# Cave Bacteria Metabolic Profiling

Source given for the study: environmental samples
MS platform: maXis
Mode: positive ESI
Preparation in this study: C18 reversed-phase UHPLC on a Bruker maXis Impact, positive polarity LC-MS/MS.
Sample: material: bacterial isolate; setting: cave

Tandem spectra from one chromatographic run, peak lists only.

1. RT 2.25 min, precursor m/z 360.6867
#mass	RelativeIntensity
102.053	29
110.071	100
116.072	78
120.081	41
126.055	31
129.104	76
130.065	21
137.071	25
139.051	18
141.100	18
148.075	23
156.082	33
158.119	17
164.079	22
169.096	21
170.065	31
176.119	35
181.060	21
187.107	19
201.122	18
211.107	20
213.122	46
214.122	19
215.139	18
217.134	18
226.115	37
235.116	23
253.124	31

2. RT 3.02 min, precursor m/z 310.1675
#mass	RelativeIntensity
84.081	25
98.059	5
103.056	4
104.053	31
115.085	4
116.070	5
120.080	54
121.082	6
125.074	5
129.102	23
130.086	45
131.089	4
147.113	52
153.103	5
154.065	15
169.078	4
181.076	87
182.081	12
209.129	10
217.133	58
218.137	6
226.155	16
227.134	5
244.165	100
245.129	15
245.167	16
262.099	6
300.170	17

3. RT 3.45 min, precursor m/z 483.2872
#mass	RelativeIntensity
86.097	7
101.071	5
126.055	8
126.092	4
155.083	5
167.116	6
169.133	6
181.098	4
183.150	33
184.154	6
195.113	12
211.145	31
212.103	5
212.145	6
213.087	4
215.140	100
216.142	10
230.113	6
294.181	13
308.196	17
309.200	5
312.191	10
313.149	4
365.218	5
391.232	14
409.245	15
426.268	9
440.249	5

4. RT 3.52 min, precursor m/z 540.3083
#mass	RelativeIntensity
86.098	9
126.056	9
126.092	7
141.102	11
155.118	21
167.118	8
169.134	6
183.114	15
183.149	16
195.113	10
200.140	80
201.143	9
211.143	13
212.102	7
215.139	100
216.142	11
228.134	11
230.115	7
293.159	6
294.181	8
308.196	20
312.192	6
316.187	6
391.234	10
409.245	12
426.270	8
537.303	9
538.303	5

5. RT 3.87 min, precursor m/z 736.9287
#mass	RelativeIntensity
116.070	8
169.134	4
183.150	5
197.128	3
200.139	8
201.140	11
211.144	6
213.124	100
214.127	12
228.133	5
229.137	7
230.115	4
257.128	14
258.129	5
264.132	3
308.196	4
312.190	5
326.205	4
349.223	4
377.219	5
409.244	4
411.199	4
537.299	3
593.337	5
621.337	8
622.339	4
638.346	5
639.349	4

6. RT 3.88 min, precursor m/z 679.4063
#mass	RelativeIntensity
116.071	11
183.149	5
197.126	4
211.144	7
213.123	100
214.126	11
229.157	6
244.128	5
308.196	5
312.188	3
326.207	4
409.246	3
537.303	4
638.347	4

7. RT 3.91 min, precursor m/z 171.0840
#mass	RelativeIntensity
84.082	7
113.039	6
114.035	6
115.051	5
116.981	3
128.029	3
139.038	4
140.050	100
141.051	6
142.048	3
166.051	10
167.060	71
168.067	5
168.097	4
169.078	3

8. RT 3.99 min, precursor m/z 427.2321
#mass	RelativeIntensity
110.074	27
116.070	42
120.081	36
129.101	23
130.065	100
155.060	39
169.077	79
169.133	20
171.110	23
181.094	33
184.074	23
185.070	20
197.127	21
199.109	40
213.089	24
213.125	21
225.137	45
227.136	40
263.080	45
263.142	38
268.141	27
280.162	31
296.194	31
298.176	91
299.181	28
312.190	28
314.146	44
397.239	20

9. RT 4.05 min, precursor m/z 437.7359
#mass	RelativeIntensity
107.059	6
116.071	56
130.051	8
134.071	99
135.055	13
135.074	16
148.060	6
183.148	8
205.145	6
206.129	27
233.138	27
234.122	18
244.111	8
247.154	100
248.159	17
249.035	9
261.136	16
275.149	37
276.153	13
279.113	10
346.222	8
372.202	6
374.220	7
381.176	6
390.216	6
392.072	10
408.186	36
409.191	9

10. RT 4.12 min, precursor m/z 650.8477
#mass	RelativeIntensity
116.071	21
120.082	27
136.077	13
155.083	33
167.117	13
173.129	26
183.150	30
195.112	20
201.124	38
202.126	13
213.087	17
217.132	24
229.154	28
230.114	100
244.127	14
245.124	20
252.135	14
269.162	13
278.148	18
300.194	25
331.163	16
332.166	13
337.223	38
360.190	14
363.171	17
365.219	42
428.212	24
594.322	19

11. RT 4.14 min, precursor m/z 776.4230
#mass	RelativeIntensity
120.082	7
169.133	7
197.129	13
217.133	6
229.155	7
230.115	28
244.131	5
245.114	100
246.118	15
296.199	15
298.176	6
331.166	15
342.180	9
355.165	6
356.156	6
397.243	10
427.269	6
430.234	9
455.264	8
527.288	9
555.329	6
583.324	29
584.326	14
626.351	6
707.408	7
708.396	6
725.422	17
774.379	11

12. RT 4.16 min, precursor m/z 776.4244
#mass	RelativeIntensity
116.071	7
120.081	10
148.061	9
197.129	20
199.109	7
209.092	9
217.132	7
230.114	39
245.114	100
246.115	12
296.196	19
298.173	7
326.209	6
331.160	20
342.181	12
373.171	8
395.264	10
455.264	14
456.267	8
496.310	10
527.277	8
583.320	28
584.330	14
626.356	7
707.404	10
725.418	15
726.415	8
774.375	10

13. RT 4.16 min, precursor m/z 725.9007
#mass	RelativeIntensity
116.068	14
120.080	9
167.119	7
169.134	9
181.096	7
183.150	10
197.127	13
202.122	9
213.121	8
229.154	17
230.113	9
242.150	9
244.129	7
245.113	100
246.116	13
266.116	6
296.197	17
323.189	6
342.180	10
373.172	7
383.229	12
455.269	10
472.292	7
525.305	7
583.320	24
584.320	6
606.361	11
624.369	10

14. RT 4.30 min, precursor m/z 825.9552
#mass	RelativeIntensity
169.132	9
197.127	15
199.107	21
227.102	33
229.117	21
229.156	16
230.112	30
231.121	11
247.126	15
296.195	26
298.173	11
331.159	17
342.181	12
344.180	100
345.182	13
395.266	11
397.240	11
454.228	11
455.264	10
555.329	11
583.320	40
584.323	15
608.334	11
626.349	12
707.408	16
708.396	12
725.416	26
726.416	11

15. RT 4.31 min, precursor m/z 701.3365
#mass	RelativeIntensity
110.071	30
116.071	36
120.080	30
167.117	54
169.138	25
183.152	43
195.111	51
199.104	26
213.085	24
213.123	50
215.140	26
229.156	51
235.121	30
245.129	39
264.135	24
285.101	40
296.159	46
323.173	36
331.229	28
360.187	27
388.164	32
396.233	26
428.212	100
436.693	25
479.249	24
542.260	30
681.855	29
690.327	34

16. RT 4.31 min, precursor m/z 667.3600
#mass	RelativeIntensity
110.070	34
116.071	82
120.081	35
129.103	29
183.150	48
201.121	43
211.145	28
213.086	100
217.134	48
227.101	26
229.116	28
229.155	63
230.118	27
244.131	44
245.129	49
298.176	44
310.154	65
312.197	30
326.171	62
409.213	27
437.194	35
455.212	88
540.299	39
541.296	30
568.298	66
622.028	52
639.375	43
667.361	79

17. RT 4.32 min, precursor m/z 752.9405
#mass	RelativeIntensity
116.072	5
169.133	5
183.149	7
195.112	6
197.129	7
211.145	9
213.123	5
217.121	4
227.099	3
229.153	6
230.114	3
244.128	3
245.127	3
263.137	66
264.139	6
265.147	4
308.199	8
326.205	4
329.220	3
360.191	100
361.192	26
362.198	4
459.260	3
537.304	6
620.347	4
622.375	3
638.347	7
751.430	6

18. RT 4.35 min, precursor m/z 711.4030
#mass	RelativeIntensity
116.071	15
197.126	16
199.107	52
227.102	47
229.117	35
229.152	15
230.124	13
244.130	14
245.122	12
296.193	14
298.174	25
326.202	11
342.183	22
344.179	100
345.181	23
367.266	13
395.258	15
397.241	37
454.227	12
455.266	30
468.317	13
472.288	16
486.271	13
496.313	35
555.325	12
583.322	31
584.322	25
593.368	15

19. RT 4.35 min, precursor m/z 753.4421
#mass	RelativeIntensity
86.097	4
98.060	4
116.071	3
129.104	4
167.118	4
183.149	6
195.111	7
197.129	6
199.115	4
211.143	8
213.123	4
229.153	7
230.115	4
263.138	60
264.140	9
308.198	5
360.190	100
361.193	23
362.198	6
365.209	4
391.230	5
409.242	5
459.254	4
537.299	4
610.349	5
620.328	5
638.350	6
751.435	6

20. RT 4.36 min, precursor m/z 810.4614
#mass	RelativeIntensity
86.097	3
126.056	3
166.091	3
183.147	5
195.115	7
197.127	5
200.140	7
228.134	5
229.156	5
230.115	6
263.139	55
264.140	8
296.195	4
308.197	6
326.210	4
360.190	100
361.193	33
362.196	5
409.239	9
459.257	4
516.808	3
537.301	6
638.348	5

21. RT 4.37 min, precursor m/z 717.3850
#mass	RelativeIntensity
120.080	8
148.060	7
169.133	40
195.112	7
197.129	12
217.133	10
245.113	100
246.118	14
292.127	15
296.195	9
310.139	34
311.143	8
342.180	22
381.211	27
409.207	55
410.211	14
427.268	8
455.263	21
456.265	8
472.289	9
480.279	17
508.274	39
509.278	17
555.328	8
583.320	43
584.327	11
607.341	11
682.394	7

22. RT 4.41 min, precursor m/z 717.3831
#mass	RelativeIntensity
110.071	24
116.071	23
148.067	24
169.133	71
183.148	47
195.112	32
197.128	23
211.140	30
213.123	34
215.141	26
226.119	25
229.153	70
230.113	34
245.114	100
246.121	23
255.111	36
266.121	29
310.142	32
326.207	41
357.251	22
369.172	23
381.212	31
381.253	25
390.219	23
409.209	75
508.272	25
583.324	41
607.347	28

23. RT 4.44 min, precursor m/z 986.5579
#mass	RelativeIntensity
101.073	5
209.091	4
227.099	5
229.155	4
242.147	5
245.113	100
246.118	10
255.110	5
314.184	6
342.180	10
355.161	8
373.172	6
427.272	4
455.264	9
456.271	4
472.290	10
573.347	4
583.319	36
584.324	11
638.356	4
682.390	4
751.427	5
752.441	4
827.426	21
828.432	10
926.496	5
947.549	5
984.480	4

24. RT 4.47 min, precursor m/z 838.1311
#mass	RelativeIntensity
120.079	9
148.062	8
195.113	7
197.129	9
211.144	10
215.139	8
217.132	8
226.118	18
245.113	100
246.117	14
337.225	11
340.159	18
342.180	12
425.246	10
427.270	10
453.244	15
455.264	22
472.290	8
522.268	8
537.305	10
583.324	30
584.329	11
638.351	8
653.362	19
654.363	9
821.419	31
822.421	16
827.421	15

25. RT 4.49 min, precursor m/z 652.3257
#mass	RelativeIntensity
120.082	24
147.077	23
183.147	17
195.112	11
212.140	9
213.123	10
215.140	10
226.119	16
227.103	23
234.107	9
235.116	13
244.130	100
245.133	22
259.137	8
266.125	12
278.148	20
296.163	9
309.178	31
323.165	9
331.160	20
363.180	19
419.722	26
420.218	11
428.213	22
542.255	13
567.289	9
573.300	9
628.288	10

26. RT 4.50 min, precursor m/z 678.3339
#mass	RelativeIntensity
110.073	6
116.070	23
120.080	7
183.149	62
184.152	12
211.143	58
212.146	11
215.138	8
227.104	7
229.155	18
230.112	6
240.051	11
258.063	11
263.140	7
271.144	7
324.147	7
325.139	100
326.141	21
326.207	34
327.211	9
337.162	6
353.136	49
354.136	9
450.193	11
451.198	6
534.326	6
535.277	8
563.262	7

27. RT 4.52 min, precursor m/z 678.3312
#mass	RelativeIntensity
110.070	7
116.070	13
147.072	3
167.084	3
183.149	59
184.151	11
211.144	48
212.145	9
213.092	3
229.153	13
241.050	3
244.127	5
258.062	26
325.138	100
326.143	22
326.206	18
353.133	37
354.137	9
360.189	5
396.157	4
412.217	3
450.188	11
563.265	6
564.263	5
676.320	3

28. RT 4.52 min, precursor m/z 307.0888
#mass	RelativeIntensity
84.081	5
106.064	5
120.078	12
121.077	5
125.004	16
132.085	5
134.059	4
140.053	5
148.110	7
154.075	5
155.076	7
158.066	5
181.074	11
182.084	71
183.088	28
184.097	7
189.100	4
194.081	5
201.160	4
214.049	6
238.067	5
239.105	5
261.069	8
261.133	9
264.029	6
264.113	6
292.050	8
307.089	100

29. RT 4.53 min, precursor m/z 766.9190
#mass	RelativeIntensity
120.079	17
169.132	48
197.130	33
199.107	38
217.132	27
227.102	67
229.116	21
229.154	25
245.128	41
296.196	20
310.140	30
342.182	25
344.179	100
345.179	20
381.212	63
409.207	99
410.208	28
455.263	39
472.288	19
480.279	37
486.267	21
508.274	79
509.275	34
555.327	22
583.321	96
584.323	34
607.340	31
682.390	20

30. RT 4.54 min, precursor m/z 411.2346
#mass	RelativeIntensity
116.070	8
120.080	7
155.081	12
168.064	5
182.085	12
185.071	9
185.092	7
195.111	5
196.087	5
197.096	21
198.101	14
210.103	7
212.080	10
213.088	6
217.134	8
236.118	13
237.125	11
238.131	6
252.149	60
253.150	10
264.106	5
266.163	100
267.169	26
312.173	17
337.227	6
365.230	5
367.178	6
411.237	72
